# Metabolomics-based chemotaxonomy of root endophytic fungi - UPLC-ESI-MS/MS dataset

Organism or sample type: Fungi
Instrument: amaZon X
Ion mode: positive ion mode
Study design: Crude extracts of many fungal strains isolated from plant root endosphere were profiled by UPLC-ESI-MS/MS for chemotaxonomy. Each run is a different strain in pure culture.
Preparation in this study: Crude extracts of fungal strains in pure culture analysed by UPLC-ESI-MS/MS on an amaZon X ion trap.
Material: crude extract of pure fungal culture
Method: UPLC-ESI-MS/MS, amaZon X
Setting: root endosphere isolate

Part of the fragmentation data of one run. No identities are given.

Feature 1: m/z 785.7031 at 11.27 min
strong (>30%): 229.072 395.213 413.229 581.308 599.341 600.328 766.424 767.161 767.411
medium (5-30%): 582.329

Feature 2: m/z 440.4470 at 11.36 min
strong (>30%): 422.231
medium (5-30%): 172.054 216.031 226.045 227.158 251.143 269.161 404.179 405.145 423.203

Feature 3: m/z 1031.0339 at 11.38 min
strong (>30%): 615.239 801.380 827.390 915.436 916.394 969.535 970.527
medium (5-30%): 616.232 971.517 1029.522

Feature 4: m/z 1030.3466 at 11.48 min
strong (>30%): 615.280 617.274 801.378 803.419 827.409 915.409 916.411 969.498 970.500 971.483

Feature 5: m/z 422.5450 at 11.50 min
strong (>30%): 251.153 404.209 405.184
medium (5-30%): 172.090 195.101 225.179 239.177 240.167 252.134 386.214

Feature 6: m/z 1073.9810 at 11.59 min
strong (>30%): 431.218 617.273 665.358 845.454 1013.581 1014.498
medium (5-30%): 618.257 666.354 846.443 1015.502

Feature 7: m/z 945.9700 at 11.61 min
strong (>30%): 531.243 717.358 885.497 886.493
medium (5-30%): 532.221 718.378 783.471 785.366 841.488 943.609

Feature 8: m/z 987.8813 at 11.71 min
strong (>30%): 573.221 759.383 927.487
medium (5-30%): 413.195 574.188 760.400 783.424 827.419 883.518 928.503

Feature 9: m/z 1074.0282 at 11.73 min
strong (>30%): 617.273 665.341 845.453 1013.530 1014.538 1071.530
medium (5-30%): 431.199 618.319 846.415 1011.594

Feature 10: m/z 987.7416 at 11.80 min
strong (>30%): 573.248 759.382 927.489
medium (5-30%): 413.198 574.245 760.377 827.387 883.556 928.457 985.575

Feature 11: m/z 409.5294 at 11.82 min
strong (>30%): 267.134 268.185 299.166 339.171 391.264
medium (5-30%): 279.125 298.169 321.204 325.164 392.265

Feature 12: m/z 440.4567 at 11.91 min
strong (>30%): 422.225
medium (5-30%): 172.082 196.066 225.133 226.083 227.210 251.178 252.097 404.197 423.216
